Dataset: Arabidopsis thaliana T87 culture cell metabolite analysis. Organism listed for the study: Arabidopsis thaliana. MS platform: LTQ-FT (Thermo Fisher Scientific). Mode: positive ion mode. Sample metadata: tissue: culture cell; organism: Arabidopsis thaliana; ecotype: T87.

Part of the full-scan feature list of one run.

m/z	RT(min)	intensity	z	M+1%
1081.416	26.18	6.0e4	-	-
919.681	26.18	5.8e4	-	-
932.569	26.20	1.6e5	-	-
1040.013	26.20	1.1e5	-	-
819.711	26.20	1.1e5	-	-
965.694	26.20	1.0e5	-	-
845.296	26.20	9.9e4	-	-
1001.533	26.20	9.2e4	-	-
795.513	26.20	8.7e4	-	-
872.499	26.20	8.6e4	-	-
861.462	26.20	6.6e4	-	-
795.367	26.20	6.5e4	-	-
845.014	26.20	6.4e4	-	-
845.140	26.21	2.3e5	-	-
901.515	26.21	1.8e5	-	-
901.413	26.21	1.3e5	-	-
795.456	26.21	1.1e5	-	-
845.329	26.21	1.1e5	-	-
932.672	26.21	1.0e5	-	-
819.620	26.21	1.0e5	-	-
1081.533	26.21	8.4e4	-	-
932.325	26.21	8.1e4	-	-
1081.456	26.21	7.2e4	-	-
861.283	26.21	6.7e4	-	-
1126.604	26.21	6.6e4	-	-
795.720	26.21	6.4e4	-	-
845.263	26.21	6.3e4	-	-
732.445	26.21	6.1e4	-	-
772.899	26.21	5.9e4	-	-
932.463	26.23	1.3e5	-	-
731.149	26.23	1.1e5	-	-
772.757	26.23	1.0e5	-	-
772.812	26.23	9.7e4	-	-
772.785	26.23	8.8e4	-	-
872.399	26.23	8.4e4	-	-
1001.644	26.23	7.7e4	-	-
1040.094	26.23	7.4e4	-	-
861.519	26.23	6.3e4	-	-
1001.461	26.24	1.8e5	-	-
872.435	26.24	1.3e5	-	-
1001.496	26.24	1.1e5	-	-
901.481	26.24	1.0e5	-	-
901.346	26.24	9.6e4	3	89
932.254	26.24	8.7e4	-	-
1039.898	26.24	8.6e4	-	-
865.640	26.24	7.6e4	-	-
965.835	26.24	6.3e4	-	-
795.750	26.24	6.0e4	-	-
813.605	26.24	5.9e4	-	-
795.483	26.26	8.3e4	-	-
772.928	26.26	7.9e4	-	-
932.602	26.26	6.9e4	-	-
965.799	26.27	1.0e5	-	-
771.047	26.32	6.5e4	-	-
795.543	26.39	5.9e4	-	-
733.391	26.42	9.5e4	2	61
294.264	26.52	7.1e4	-	-
989.490	26.65	7.9e4	-	-
865.891	26.65	6.5e4	-	-
903.622	26.65	6.3e4	-	-
944.562	26.67	7.1e4	-	-
1038.867	26.68	7.0e4	-	-
989.636	26.68	6.9e4	-	-
989.348	26.70	6.9e4	-	-
1093.754	26.70	5.7e4	-	-
1039.066	26.71	8.4e4	-	-
989.396	26.71	7.9e4	-	-
1093.437	26.71	6.6e4	-	-
944.652	26.71	6.5e4	-	-
989.684	26.74	5.8e4	-	-
294.264	26.76	8.8e4	-	-
980.678	26.79	8.0e4	-	-
1078.646	26.79	7.7e4	-	-
899.123	26.79	7.1e4	-	-
1135.207	26.79	6.1e4	-	-
1198.215	26.79	5.8e4	-	-
1027.184	26.81	9.2e4	-	-
898.955	26.82	8.1e4	-	-
1027.380	26.82	6.5e4	-	-
938.129	26.82	6.4e4	-	-
829.845	26.84	8.8e4	-	-
1027.285	26.84	8.4e4	-	-
980.498	26.84	7.1e4	-	-
980.589	26.85	6.9e4	-	-
980.632	26.85	6.3e4	-	-
938.040	26.87	8.8e4	-	-
829.805	26.87	6.8e4	-	-
1027.046	26.87	5.8e4	-	-
980.449	26.87	5.7e4	-	-
900.873	26.93	6.2e4	-	-
502.172	27.05	7.4e4	1	21
626.224	27.16	1.6e5	1	43
841.025	27.55	1.6e5	-	-
809.287	27.57	1.4e5	-	-
841.162	27.57	1.3e5	-	-
824.814	27.58	2.4e5	-	-
794.243	27.58	2.1e5	-	-
765.879	27.58	1.3e5	-	-
809.364	27.58	1.3e5	-	-
893.920	27.58	1.2e5	-	-
